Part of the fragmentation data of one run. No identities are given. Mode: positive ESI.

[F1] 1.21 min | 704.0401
- [644.0135,999]
- [645.0139,209]
- [577.8817,108]
- [499.2151,86]
- [501.7166,86]
- [582.0067,84]
- [395.1945,79]
- [488.5233,79]
- [115.0376,77]
- [621.5619,75]
- [613.9376,70]
- [326.8359,68]
- [470.9894,68]
- [686.7922,66]
- [302.9488,62]
- [321.1533,62]
- [342.1986,62]
- [363.4205,59]

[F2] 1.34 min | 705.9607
- [644.0132,999]
- [564.7804,122]
- [602.0212,108]
- [511.2034,96]
- [451.2447,93]
- [686.0014,90]
- [624.3688,87]
- [321.2021,84]
- [512.3953,84]
- [433.4328,82]
- [538.9957,82]
- [571.9547,82]
- [644.9901,82]
- [266.9589,79]
- [645.0259,79]
- [664.8323,79]
- [505.5652,76]
- [621.9913,76]

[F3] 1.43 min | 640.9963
- [640.9996,999]
- [542.0353,257]
- [602.0311,228]
- [622.0300,217]
- [563.8489,211]
- [215.0271,200]
- [366.3689,200]
- [602.0056,194]
- [597.9533,183]
- [404.7975,166]
- [571.0368,154]
- [260.9935,148]
- [493.1514,148]
- [167.9806,143]
- [291.9941,143]
- [375.9590,143]
- [437.9714,143]
- [207.9542,137]

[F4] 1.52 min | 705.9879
- [644.0123,999]
- [705.9805,315]
- [645.0059,104]
- [602.0208,99]
- [356.9851,86]
- [398.3925,81]
- [501.5191,81]
- [481.0388,74]
- [492.9743,71]
- [639.3714,69]
- [549.2233,66]
- [652.0959,66]
- [662.0182,64]
- [398.9689,61]
- [643.9437,61]
- [323.0060,58]
- [618.9752,58]
- [685.0471,58]

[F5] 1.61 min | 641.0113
- [602.0216,999]
- [603.0378,388]
- [493.4451,369]
- [530.8252,320]
- [315.0137,301]
- [498.1575,301]
- [423.1199,271]
- [535.9218,271]
- [251.9675,242]
- [498.9534,242]
- [553.9534,242]
- [497.0108,233]
- [242.9764,213]
- [254.0042,204]
- [305.0161,204]
- [316.3739,204]
- [373.9788,204]
- [499.1450,204]

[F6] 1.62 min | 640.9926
- [602.0220,999]
- [637.9859,474]
- [393.1062,410]
- [571.0034,410]
- [290.0116,384]
- [465.9247,372]
- [538.0300,372]
- [541.9463,359]
- [243.9480,346]
- [435.9780,346]
- [493.1753,333]
- [271.9369,307]
- [319.2057,307]
- [337.1969,307]
- [513.9182,307]
- [568.2743,307]
- [246.9885,282]
- [365.9755,282]

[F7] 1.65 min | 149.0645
- [105.0330,999]
- [130.0192,420]
- [134.9418,420]
- [117.0540,403]
- [145.0366,403]
- [90.9478,386]
- [130.0866,368]
- [97.0113,280]

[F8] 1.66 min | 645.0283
- [418.9671,999]
- [365.0948,824]
- [478.7674,799]
- [405.0093,749]
- [486.4011,749]
- [603.9295,749]
- [606.6481,699]
- [623.6611,699]
- [611.8095,674]
- [310.8902,649]
- [312.6644,649]
- [373.1135,649]
- [547.1168,649]
- [227.9327,624]
- [556.9683,599]
- [602.0265,599]
- [407.9447,574]
- [476.9435,574]

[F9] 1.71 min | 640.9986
- [602.0223,999]
- [641.0014,845]
- [455.9864,428]
- [214.9975,406]
- [520.0046,406]
- [599.9988,340]
- [172.9638,329]
- [371.9695,318]
- [311.9624,307]
- [272.9833,296]
- [462.0477,285]
- [248.8986,263]
- [269.0010,263]
- [105.0289,252]
- [140.0670,252]
- [228.9743,252]
- [289.9227,252]
- [348.8488,241]

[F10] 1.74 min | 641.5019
- [602.0258,999]
- [518.0101,320]
- [377.1365,282]
- [210.9980,259]
- [308.7887,252]
- [622.0333,252]
- [600.3056,244]
- [638.9775,244]
- [289.9221,229]
- [474.9196,229]
- [378.9175,214]
- [413.9904,214]
- [254.9520,206]
- [502.0043,206]
- [561.7050,198]
- [486.8587,191]
- [244.9898,175]
- [466.7709,175]

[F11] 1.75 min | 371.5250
- [349.0078,999]
- [369.3481,699]
- [268.9234,542]
- [369.0275,528]
- [147.1048,485]
- [229.9247,485]
- [287.0345,457]
- [331.2171,457]
- [328.6821,428]
- [210.9292,414]
- [308.7031,371]
- [132.9319,314]
- [168.0809,314]
- [247.2371,314]
- [203.9317,300]
- [284.1765,300]
- [149.1217,285]
- [194.9996,285]

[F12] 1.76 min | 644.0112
- [644.0135,999]
- [641.0056,153]
- [602.0273,45]
- [455.9880,34]
- [641.5137,22]
- [580.0591,19]
- [297.7200,18]
- [439.8567,18]
- [459.0498,18]
- [484.2727,18]
- [555.8076,18]
- [402.8766,17]
- [539.9980,17]
- [603.0187,17]
- [498.9590,16]
- [219.0735,15]
- [247.9333,15]
- [339.1506,15]

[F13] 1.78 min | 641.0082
- [641.0032,999]
- [602.0242,799]
- [470.5185,519]
- [603.0189,430]
- [542.0114,360]
- [353.9565,350]
- [290.8904,320]
- [296.9715,320]
- [434.1396,320]
- [275.9457,290]
- [580.0170,260]
- [313.1424,250]
- [571.9979,250]
- [565.9821,240]
- [289.9392,230]
- [168.0001,220]
- [396.9498,220]
- [479.7401,220]

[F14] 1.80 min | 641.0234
- [602.0252,999]
- [562.0161,379]
- [218.9483,288]
- [622.0515,250]
- [582.0373,235]
- [182.9746,227]
- [334.3191,220]
- [204.0172,212]
- [339.2249,212]
- [419.0875,212]
- [542.0193,204]
- [563.9139,204]
- [383.2254,197]
- [555.0798,197]
- [582.0105,197]
- [290.1001,189]
- [426.9920,189]
- [331.9651,182]

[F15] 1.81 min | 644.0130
- [644.0107,999]
- [641.0063,163]
- [641.5059,90]
- [602.0470,43]
- [582.0159,33]
- [470.9555,29]
- [603.0310,28]
- [641.9903,27]
- [247.9333,25]
- [413.4783,25]
- [522.0036,24]
- [252.9305,23]
- [640.8483,23]
- [314.3391,22]
- [505.0049,22]
- [344.0831,21]
- [538.1122,21]
- [568.9055,20]

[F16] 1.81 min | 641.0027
- [602.0313,999]
- [641.0008,878]
- [250.9470,260]
- [523.8859,236]
- [318.7031,194]
- [221.9455,188]
- [328.2933,182]
- [601.7277,182]
- [457.3822,176]
- [393.9238,170]
- [619.9608,170]
- [520.0020,164]
- [246.0704,157]
- [395.9621,157]
- [413.2678,157]
- [206.9273,151]
- [639.0779,151]
- [477.0901,145]

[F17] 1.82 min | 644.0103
- [644.0134,999]
- [641.0090,130]
- [602.0359,79]
- [641.5187,74]
- [601.9994,35]
- [517.9970,30]
- [640.1577,28]
- [312.8851,27]
- [250.9332,21]
- [478.0862,21]
- [447.8976,21]
- [622.0324,21]
- [335.0831,20]
- [641.2176,20]
- [342.0044,19]
- [357.8873,18]
- [491.3779,18]
- [393.9848,18]

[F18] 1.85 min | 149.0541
- [105.0402,999]
- [97.0071,624]
- [114.0247,603]
- [133.0059,562]
- [130.0012,520]
- [84.9608,500]
- [123.0145,500]
- [116.1274,479]
- [78.9512,458]
- [117.0567,395]

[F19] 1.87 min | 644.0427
- [641.0059,999]
- [641.4916,354]
- [172.8924,322]
- [603.0255,283]
- [511.9238,267]
- [602.0171,267]
- [546.4531,252]
- [415.1761,236]
- [363.8652,228]
- [433.1305,228]
- [548.9669,220]
- [299.9355,197]
- [577.2891,189]
- [392.1365,173]
- [191.9527,165]
- [248.9832,165]
- [459.0011,165]
- [517.6076,165]

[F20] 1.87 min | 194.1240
- [135.0456,999]
- [172.9538,440]
- [84.9599,386]
- [123.1167,373]
- [96.0919,320]
- [155.9037,306]

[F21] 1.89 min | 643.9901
- [641.0054,999]
- [602.0399,929]
- [603.0190,535]
- [439.1107,342]
- [622.0286,342]
- [582.0198,324]
- [312.9201,280]
- [548.4535,280]
- [626.6555,280]
- [641.5153,263]
- [246.9189,254]
- [311.1658,254]
- [412.8493,254]
- [641.9962,254]
- [191.9535,245]
- [301.0942,245]
- [368.8466,245]
- [454.4097,245]

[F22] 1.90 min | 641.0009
- [641.0074,999]
- [602.0266,244]
- [288.9351,90]
- [319.0403,90]
- [542.0024,82]
- [603.0314,82]
- [268.9608,79]
- [543.0532,79]
- [360.9383,74]
- [590.0017,74]
- [598.9108,71]
- [611.5000,68]
- [351.9397,66]
- [360.7847,66]
- [513.8863,66]
- [564.0123,66]
- [617.9643,63]
- [621.9548,63]

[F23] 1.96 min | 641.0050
- [602.0193,999]
- [640.9988,797]
- [556.9802,263]
- [331.9611,230]
- [582.0240,230]
- [286.0372,209]
- [551.9036,203]
- [179.0032,196]
- [448.8188,196]
- [222.9801,189]
- [542.0009,189]
- [553.4866,189]
- [571.3951,189]
- [261.8739,182]
- [313.9424,182]
- [396.9675,182]
- [456.8976,182]
- [320.8582,175]

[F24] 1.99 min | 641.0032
- [641.0100,999]
- [582.0226,493]
- [424.4332,284]
- [266.9320,257]
- [186.0406,250]
- [392.3718,243]
- [415.9229,229]
- [332.9264,222]
- [367.9651,222]
- [371.8583,222]
- [392.9688,215]
- [603.0175,215]
- [244.9278,208]
- [556.6747,201]
- [389.7739,194]
- [602.0242,194]
- [222.9352,166]
- [279.8774,166]

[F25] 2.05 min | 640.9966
- [602.0286,999]
- [562.0146,790]
- [603.0223,582]
- [393.9749,461]
- [523.5372,395]
- [427.9507,384]
- [592.7001,384]
- [288.9819,340]
- [492.1979,329]
- [408.8894,318]
- [556.4398,307]
- [391.9765,296]
- [470.8776,296]
- [467.6741,274]
- [498.0078,274]
- [236.9938,263]
- [435.9954,263]
- [585.8360,263]

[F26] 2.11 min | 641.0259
- [602.0316,999]
- [541.9817,381]
- [601.9985,305]
- [562.0143,275]
- [325.1127,267]
- [341.2458,259]
- [189.9624,244]
- [455.7720,244]
- [200.0498,236]
- [285.9509,221]
- [393.9797,221]
- [466.1374,221]
- [561.5594,221]
- [415.0313,214]
- [120.9749,206]
- [310.9497,206]
- [637.9760,206]
- [331.2220,191]

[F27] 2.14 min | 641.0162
- [641.0187,999]
- [602.0220,466]
- [637.9719,246]
- [313.9935,199]
- [477.9899,199]
- [528.9650,188]
- [622.0300,188]
- [233.0044,173]
- [384.0239,167]
- [582.0223,167]
- [618.2290,167]
- [502.0163,162]
- [312.9358,152]
- [332.9503,152]
- [266.9325,146]
- [521.4509,146]
- [535.0722,146]
- [508.9069,141]

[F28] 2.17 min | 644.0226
- [641.0046,999]
- [602.0164,548]
- [334.8378,245]
- [641.4760,245]
- [292.0022,223]
- [267.0960,211]
- [624.6611,194]
- [307.9935,188]
- [457.5534,188]
- [211.9947,183]
- [312.9559,183]
- [368.9247,183]
- [539.9976,183]
- [203.0236,177]
- [279.0402,177]
- [371.9835,177]
- [640.4244,177]
- [508.8136,171]

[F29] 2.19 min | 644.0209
- [644.0114,999]
- [640.9991,127]
- [602.0206,52]
- [641.4954,26]
- [642.5179,26]
- [641.2458,25]
- [454.8317,21]
- [640.9478,19]
- [224.0639,18]
- [335.0228,18]
- [482.8451,18]
- [452.9509,17]
- [608.6138,17]
- [610.0473,17]
- [600.2280,16]
- [637.9764,16]
- [641.1690,16]
- [351.9988,15]

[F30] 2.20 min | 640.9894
- [602.0220,999]
- [569.4664,460]
- [144.0019,408]
- [620.5789,394]
- [335.9765,355]
- [573.8554,355]
- [300.9738,342]
- [537.9987,342]
- [562.0082,342]
- [603.0183,342]
- [185.9507,329]
- [254.9292,329]
- [288.9309,329]
- [491.4424,329]
- [270.9811,315]
- [510.9789,315]
- [517.9944,315]
- [601.9865,315]

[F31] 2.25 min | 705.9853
- [644.0074,999]
- [622.0342,181]
- [643.9568,177]
- [645.0043,139]
- [266.8743,74]
- [425.0748,69]
- [163.0312,65]
- [311.8618,65]
- [407.0233,65]
- [356.9145,63]
- [468.9701,63]
- [703.7289,60]
- [105.0386,58]
- [352.0409,56]
- [425.1743,56]
- [311.9432,54]
- [327.1436,54]
- [574.9657,54]

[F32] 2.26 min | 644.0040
- [644.0097,999]
- [602.0166,137]
- [640.9854,75]
- [641.0295,58]
- [149.0649,49]
- [353.9609,47]
- [562.0115,47]
- [622.0383,47]
- [637.9695,46]
- [244.9270,43]
- [379.1186,38]
- [567.4781,37]
- [183.9489,34]
- [356.8379,34]
- [270.9112,33]
- [315.9280,33]
- [499.0010,33]
- [587.7692,32]

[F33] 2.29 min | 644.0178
- [644.0112,999]
- [641.0040,186]
- [641.4957,110]
- [602.0175,61]
- [168.0036,28]
- [227.0730,25]
- [463.9025,24]
- [485.9005,24]
- [288.9331,23]
- [349.9528,23]
- [642.0029,23]
- [357.2319,21]
- [435.9241,21]
- [470.1841,19]
- [473.0508,19]
- [502.9823,19]
- [617.9838,19]
- [396.1034,18]

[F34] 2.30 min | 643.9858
- [640.9985,999]
- [602.0242,326]
- [459.9851,154]
- [528.1655,154]
- [419.4397,144]
- [562.0015,126]
- [641.5146,123]
- [454.0046,119]
- [582.5261,116]
- [211.9379,109]
- [549.0954,109]
- [542.4329,105]
- [487.2047,102]
- [575.1423,102]
- [497.9694,98]
- [546.4724,98]
- [219.0171,88]
- [287.9517,84]

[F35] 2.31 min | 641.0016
- [641.0036,999]
- [602.0120,506]
- [337.1020,355]
- [581.2772,223]
- [425.4270,184]
- [248.9756,171]
- [256.9867,171]
- [410.9453,171]
- [414.9737,171]
- [142.9349,164]
- [536.4877,164]
- [603.0258,164]
- [394.7885,158]
- [395.9993,158]
- [405.9450,151]
- [532.1113,151]
- [562.0016,145]
- [602.9683,145]

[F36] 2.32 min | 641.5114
- [602.0266,999]
- [540.0059,423]
- [319.2037,376]
- [641.5040,364]
- [127.1120,353]
- [481.8512,353]
- [208.9624,341]
- [558.1140,341]
- [223.0268,329]
- [452.0265,294]
- [534.4526,294]
- [553.9565,294]
- [522.8326,282]
- [243.9371,270]
- [357.1125,270]
- [472.9690,270]
- [523.1871,270]
- [528.1014,270]

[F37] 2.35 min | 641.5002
- [602.0228,999]
- [622.0292,610]
- [540.0049,555]
- [598.9814,555]
- [464.9161,527]
- [393.9218,472]
- [440.9148,444]
- [228.9085,416]
- [310.8387,416]
- [507.1202,416]
- [205.9518,402]
- [342.8802,388]
- [486.9294,388]
- [360.7989,361]
- [415.9554,347]
- [467.0975,347]
- [572.3926,347]
- [603.3462,347]

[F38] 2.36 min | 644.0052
- [644.0128,999]
- [641.0035,131]
- [602.0200,70]
- [641.4960,43]
- [248.9555,34]
- [617.9694,25]
- [609.6992,22]
- [489.4019,21]
- [641.2201,20]
- [314.8915,20]
- [579.5623,19]
- [597.5291,19]
- [310.1076,18]
- [425.0262,17]
- [507.7783,17]
- [571.9771,17]
- [163.0773,16]
- [291.9203,15]

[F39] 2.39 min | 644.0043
- [644.0120,999]
- [602.0239,139]
- [641.0014,42]
- [641.0427,37]
- [252.8309,32]
- [407.8488,31]
- [517.7030,30]
- [271.9601,29]
- [301.1049,29]
- [350.3930,29]
- [631.4978,29]
- [275.0839,28]
- [641.4496,26]
- [329.0108,25]
- [581.3303,25]
- [278.9561,24]
- [540.0106,24]
- [578.7407,24]

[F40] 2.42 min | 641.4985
- [602.0159,999]
- [562.0207,555]
- [584.5182,555]
- [478.0120,500]
- [571.9769,500]
- [525.5511,472]
- [504.9466,430]
- [592.8358,430]
- [305.9867,416]
- [609.3094,402]
- [254.9361,375]
- [537.2194,375]
- [542.8904,375]
- [410.9015,361]
- [547.3408,361]
- [622.0353,361]
- [519.9875,347]
- [582.9946,347]

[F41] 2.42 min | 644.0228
- [602.0219,999]
- [641.0161,524]
- [442.1786,213]
- [509.8881,213]
- [497.9890,201]
- [554.0492,201]
- [325.9118,189]
- [571.4448,177]
- [315.9564,171]
- [373.8875,165]
- [625.1996,165]
- [641.5364,165]
- [503.1176,158]
- [258.0928,146]
- [475.3157,146]
- [640.3127,140]
- [542.7717,134]
- [394.9669,128]

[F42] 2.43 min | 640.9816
- [602.0327,999]
- [316.9945,646]
- [242.9737,470]
- [326.9883,458]
- [320.9595,376]
- [127.1188,364]
- [531.5869,352]
- [337.1138,341]
- [395.9773,341]
- [426.9688,341]
- [535.6186,341]
- [637.9618,329]
- [316.8701,317]
- [350.0018,317]
- [582.0038,317]
- [234.9788,306]
- [580.1298,306]
- [367.9692,294]

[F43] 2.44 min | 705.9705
- [644.0107,999]
- [645.0247,187]
- [705.9799,175]
- [237.0304,94]
- [569.4611,94]
- [602.0321,81]
- [369.1506,75]
- [622.0266,73]
- [627.0242,73]
- [562.8527,71]
- [557.0496,69]
- [226.9623,65]
- [618.6899,61]
- [478.9721,59]
- [204.0842,57]
- [222.0055,55]
- [422.9703,55]
- [568.7150,55]

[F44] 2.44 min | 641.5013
- [602.0281,999]
- [601.9881,551]
- [394.9255,528]
- [603.0313,448]
- [641.5025,448]
- [637.9719,414]
- [470.0274,356]
- [582.0240,333]
- [361.0337,322]
- [475.9363,322]
- [515.3234,310]
- [209.9481,299]
- [533.9705,299]
- [352.8805,287]
- [529.0431,287]
- [206.9718,276]
- [266.9340,276]
- [373.9906,276]

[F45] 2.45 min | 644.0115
- [644.0084,999]
- [640.9937,133]
- [602.0092,92]
- [641.5059,42]
- [229.9311,40]
- [289.0040,40]
- [583.0109,40]
- [258.8709,38]
- [642.0178,35]
- [389.8150,32]
- [538.0182,30]
- [622.0410,30]
- [431.8215,29]
- [455.9867,29]
- [371.0149,28]
- [302.9713,27]
- [519.9855,27]
- [555.4224,26]

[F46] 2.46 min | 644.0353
- [641.0057,999]
- [641.5101,551]
- [602.0129,537]
- [620.4332,421]
- [391.0990,265]
- [221.0628,258]
- [640.9112,258]
- [562.0162,252]
- [248.8728,245]
- [580.6867,245]
- [281.0188,231]
- [458.9731,204]
- [601.0719,190]
- [607.8479,190]
- [152.8867,184]
- [364.9848,184]
- [492.7851,184]
- [540.7296,184]

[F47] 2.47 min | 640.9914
- [602.0331,999]
- [622.0336,531]
- [518.0037,423]
- [483.8784,387]
- [212.9227,378]
- [396.3638,324]
- [337.2129,315]
- [512.1190,288]
- [291.9569,279]
- [270.0034,261]
- [373.0108,252]
- [558.4861,252]
- [267.9425,243]
- [393.9580,243]
- [504.2221,243]
- [520.9619,243]
- [602.9786,243]
- [412.9758,234]

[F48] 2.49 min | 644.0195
- [644.0107,999]
- [641.0004,243]
- [602.0217,141]
- [641.5000,75]
- [632.6566,54]
- [551.1248,47]
- [269.9335,41]
- [418.9906,40]
- [640.7803,38]
- [521.0677,36]
- [363.4159,34]
- [565.4408,34]
- [440.4872,31]
- [467.8654,31]
- [640.0161,30]
- [641.4326,30]
- [220.8981,28]
- [239.9151,28]

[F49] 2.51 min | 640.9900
- [602.0239,999]
- [244.9251,612]
- [640.9842,575]
- [543.0456,500]
- [285.1735,412]
- [380.9850,400]
- [538.1514,400]
- [574.1972,400]
- [562.8353,387]
- [221.9569,362]
- [269.9359,362]
- [577.8867,350]
- [457.4622,337]
- [617.9706,337]
- [150.0165,325]
- [476.0071,325]
- [603.0409,325]
- [212.9062,312]

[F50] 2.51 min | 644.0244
- [640.9965,999]
- [602.0361,724]
- [641.5006,348]
- [353.9508,339]
- [606.3862,302]
- [224.9374,293]
- [227.9581,293]
- [603.0098,284]
- [396.8955,266]
- [583.9405,266]
- [283.9728,247]
- [285.0483,238]
- [350.7572,238]
- [499.9833,238]
- [511.3698,238]
- [467.0116,229]
- [521.9498,229]
- [597.9791,229]

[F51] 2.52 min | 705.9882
- [644.0104,999]
- [645.0092,248]
- [705.9855,107]
- [622.0370,95]
- [641.0168,81]
- [623.3925,79]
- [602.0383,77]
- [641.5005,77]
- [610.7161,75]
- [84.9138,73]
- [516.5226,70]
- [402.9587,66]
- [557.9034,66]
- [378.1259,60]
- [620.3508,60]
- [642.9559,56]
- [398.3738,54]
- [644.9451,54]

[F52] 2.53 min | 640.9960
- [602.0248,999]
- [601.2703,235]
- [268.9221,223]
- [496.9901,211]
- [538.0131,211]
- [152.1153,193]
- [504.1393,187]
- [622.0411,175]
- [207.9749,169]
- [415.9685,169]
- [368.9869,163]
- [437.9634,163]
- [459.9748,163]
- [317.0096,157]
- [497.4249,157]
- [149.0931,144]
- [219.0550,144]
- [479.9752,144]

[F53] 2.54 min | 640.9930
- [602.0231,999]
- [562.0137,489]
- [601.9827,456]
- [586.7460,402]
- [170.9440,358]
- [248.9909,358]
- [278.9774,358]
- [563.6766,358]
- [298.3496,347]
- [329.9677,347]
- [418.1689,347]
- [319.1994,326]
- [620.5378,326]
- [257.0515,315]
- [582.0224,315]
- [363.9896,304]
- [489.2200,304]
- [518.9452,304]

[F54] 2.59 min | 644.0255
- [640.9965,999]
- [602.0262,515]
- [641.5061,435]
- [455.9799,245]
- [494.0938,245]
- [191.9578,239]
- [341.1750,221]
- [408.1484,221]
- [637.9679,221]
- [337.1157,202]
- [603.0225,196]
- [473.5449,172]
- [144.0062,165]
- [329.9516,165]
- [353.3922,165]
- [501.8878,159]
- [582.0018,159]
- [347.6745,153]

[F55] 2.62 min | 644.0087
- [644.0074,999]
- [602.0240,152]
- [641.0052,138]
- [641.5054,65]
- [607.9043,51]
- [433.9564,40]
- [590.7846,40]
- [476.7480,36]
- [307.9492,34]
- [353.9467,34]
- [436.8288,34]
- [339.1960,33]
- [539.0635,33]
- [570.3871,33]
- [414.0879,32]
- [519.0162,32]
- [273.9324,31]
- [248.9167,29]

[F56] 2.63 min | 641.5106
- [602.0251,999]
- [364.9674,343]
- [179.9771,333]
- [247.9171,333]
- [425.4027,323]
- [561.9922,323]
- [372.8925,313]
- [376.0085,313]
- [462.2594,303]
- [254.1945,293]
- [271.9010,283]
- [622.0290,273]
- [519.7670,252]
- [571.5084,252]
- [579.5820,252]
- [621.9608,252]
- [343.8104,242]
- [170.9052,232]

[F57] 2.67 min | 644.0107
- [644.0128,999]
- [640.9975,240]
- [602.0297,150]
- [641.5020,126]
- [622.0210,79]
- [641.9969,62]
- [463.9943,57]
- [505.8841,57]
- [237.0275,55]
- [404.4903,55]
- [617.9490,55]
- [574.9594,53]
- [479.0432,52]
- [558.0200,50]
- [608.6952,50]
- [337.3578,48]
- [440.2051,47]
- [245.9138,45]

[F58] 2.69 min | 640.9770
- [602.0244,999]
- [477.5557,908]
- [622.0233,765]
- [508.9099,597]
- [457.7366,480]
- [376.8788,467]
- [310.9165,454]
- [149.0584,389]
- [260.0679,389]
- [309.9474,389]
- [393.0520,363]
- [504.0957,363]
- [508.8410,363]
- [539.4766,363]
- [469.9781,350]
- [491.1997,350]
- [556.4090,350]
- [519.9936,337]

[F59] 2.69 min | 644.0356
- [641.0037,999]
- [602.0145,306]
- [456.9849,248]
- [641.5191,248]
- [446.1044,231]
- [325.1700,208]
- [239.1019,185]
- [421.9717,173]
- [603.0243,173]
- [622.0542,168]
- [335.2057,162]
- [381.2629,162]
- [407.1569,162]
- [599.4353,162]
- [581.9945,156]
- [589.1695,150]
- [593.4406,150]
- [639.9528,150]

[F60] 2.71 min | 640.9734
- [602.0169,999]
- [401.1794,672]
- [531.7761,672]
- [540.0056,672]
- [428.9923,634]
- [377.9722,557]
- [411.9157,557]
- [500.9906,538]
- [205.0262,519]
- [399.1088,519]
- [489.9467,519]
- [261.0998,480]
- [274.0163,480]
- [517.1790,480]
- [304.9666,461]
- [582.0002,461]
- [475.8772,442]
- [267.3331,423]

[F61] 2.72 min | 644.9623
- [602.0343,999]
- [85.1071,848]
- [603.0303,811]
- [280.8719,697]
- [502.1068,660]
- [195.0627,547]
- [547.0284,509]
- [413.0448,490]
- [451.1891,452]
- [168.0016,434]
- [209.9925,434]
- [216.1700,434]
- [469.0606,434]
- [589.0251,434]
- [622.0147,434]
- [157.0000,415]
- [215.0185,415]
- [353.1223,415]

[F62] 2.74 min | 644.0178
- [644.0151,999]
- [641.0043,291]
- [602.0145,102]
- [186.9590,62]
- [497.9945,51]
- [548.5251,49]
- [311.0111,42]
- [402.8950,40]
- [599.9142,39]
- [267.9232,38]
- [228.9108,36]
- [149.0562,35]
- [398.9670,35]
- [451.9941,35]
- [540.0195,35]
- [543.7433,35]
- [237.1220,34]
- [622.3242,34]

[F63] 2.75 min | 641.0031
- [641.0035,999]
- [602.0187,741]
- [603.0274,438]
- [136.0779,258]
- [281.7283,219]
- [455.9927,208]
- [353.9584,202]
- [539.9838,202]
- [332.1202,180]
- [614.1680,180]
- [223.0416,168]
- [491.9660,168]
- [499.3730,168]
- [191.1147,157]
- [393.8954,157]
- [548.8616,157]
- [225.9559,152]
- [243.9760,146]

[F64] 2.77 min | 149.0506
- [105.0353,999]
- [129.0078,999]
- [139.0359,774]
- [99.0056,724]
- [103.0352,649]
- [116.0006,624]
- [128.0129,500]
- [132.0020,500]
- [144.9830,500]
- [130.0086,424]
- [109.9794,399]

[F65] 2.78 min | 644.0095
- [644.0106,999]
- [641.5045,136]
- [641.0010,83]
- [602.0210,81]
- [136.0617,36]
- [181.8972,32]
- [316.9501,29]
- [252.9485,27]
- [353.1623,26]
- [637.9742,26]
- [276.0495,26]
- [245.9967,25]
- [298.9004,24]
- [379.4658,24]
- [321.9518,23]
- [558.9338,23]
- [541.9981,21]
- [563.1526,21]

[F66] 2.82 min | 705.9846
- [644.0102,999]
- [645.0088,158]
- [238.1136,140]
- [622.0305,105]
- [291.9330,90]
- [212.9134,84]
- [591.9730,76]
- [660.1668,76]
- [408.7174,74]
- [497.9110,71]
- [662.9735,69]
- [666.5159,69]
- [369.1792,66]
- [88.1113,63]
- [230.9529,63]
- [362.9768,63]
- [492.9872,63]
- [244.9791,61]

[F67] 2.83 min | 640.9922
- [254.9199,999]
- [541.0527,975]
- [622.0270,928]
- [574.9506,833]
- [602.0411,833]
- [393.9649,808]
- [619.6548,785]
- [536.5035,713]
- [285.0612,689]
- [371.9561,689]
- [260.9741,666]
- [286.9924,666]
- [561.9882,666]
- [263.9478,642]
- [175.9626,618]
- [318.0285,594]
- [575.1069,594]
- [355.8978,571]

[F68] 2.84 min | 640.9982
- [602.0187,999]
- [423.0960,314]
- [579.0079,277]
- [364.9520,270]
- [535.4670,270]
- [586.5778,270]
- [321.2213,233]
- [388.9566,226]
- [526.8176,226]
- [246.9851,219]
- [586.1877,219]
- [500.7471,211]
- [89.0554,204]
- [328.1531,204]
- [247.9336,197]
- [255.1129,197]
- [335.8897,197]
- [596.9292,197]

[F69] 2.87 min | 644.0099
- [644.0093,999]
- [641.0020,149]
- [602.0244,118]
- [641.4977,60]
- [503.3646,42]
- [545.4297,40]
- [299.0724,39]
- [441.4646,39]
- [476.3747,39]
- [581.1289,39]
- [455.9890,38]
- [544.5401,38]
- [181.1000,37]
- [398.9541,37]
- [258.9470,36]
- [641.9950,36]
- [435.9123,34]
- [119.0549,32]

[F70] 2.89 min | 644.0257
- [641.0054,999]
- [602.0190,371]
- [569.5512,190]
- [562.0237,180]
- [641.2137,180]
- [379.4386,166]
- [640.9388,166]
- [303.1885,156]
- [332.0059,151]
- [592.1423,146]
- [268.0211,141]
- [520.0173,141]
- [252.0465,136]
- [323.8781,136]
- [491.9363,136]
- [640.7415,136]
- [322.9593,132]
- [376.3402,132]

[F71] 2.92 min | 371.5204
- [349.0065,999]
- [247.9326,833]
- [297.9922,500]
- [173.0858,420]
- [351.3677,412]
- [296.9444,404]
- [348.0088,389]
- [328.6714,349]
- [311.9521,317]
- [336.3539,309]
- [358.9506,254]
- [339.0058,238]
- [147.1162,230]
- [369.3507,230]
- [180.7924,222]
- [221.9724,222]
- [104.0280,214]
- [167.9978,214]

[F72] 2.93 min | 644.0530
- [641.0213,999]
- [622.0238,342]
- [602.0297,329]
- [528.6566,276]
- [475.4076,250]
- [356.9511,237]
- [368.3874,230]
- [253.9212,223]
- [559.8652,217]
- [450.9268,210]
- [478.0044,204]
- [641.5026,204]
- [252.8650,197]
- [391.9750,197]
- [433.8094,197]
- [520.9932,197]
- [189.9668,191]
- [285.0603,191]

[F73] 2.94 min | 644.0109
- [644.0082,999]
- [640.9968,140]
- [641.5087,133]
- [529.9648,36]
- [602.0147,31]
- [622.0312,30]
- [328.9677,29]
- [563.2286,28]
- [402.9125,28]
- [150.9699,27]
- [503.9839,27]
- [468.7292,26]
- [307.1425,25]
- [390.1570,24]
- [471.2529,24]
- [496.6829,24]
- [502.9902,24]
- [202.1342,23]

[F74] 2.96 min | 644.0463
- [602.0144,999]
- [640.9960,827]
- [482.8698,482]
- [517.9931,448]
- [268.1937,414]
- [445.0143,414]
- [580.8348,402]
- [399.0853,390]
- [640.8922,356]
- [461.1507,333]
- [529.1957,333]
- [583.8171,333]
- [220.9596,322]
- [375.1809,322]
- [455.3453,310]
- [455.9973,310]
- [274.9310,299]
- [295.3639,299]

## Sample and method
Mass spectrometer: impact
Study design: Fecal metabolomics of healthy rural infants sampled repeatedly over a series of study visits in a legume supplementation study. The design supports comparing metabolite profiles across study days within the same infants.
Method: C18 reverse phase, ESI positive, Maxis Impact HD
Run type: blank
Title: Malawi Legume Study
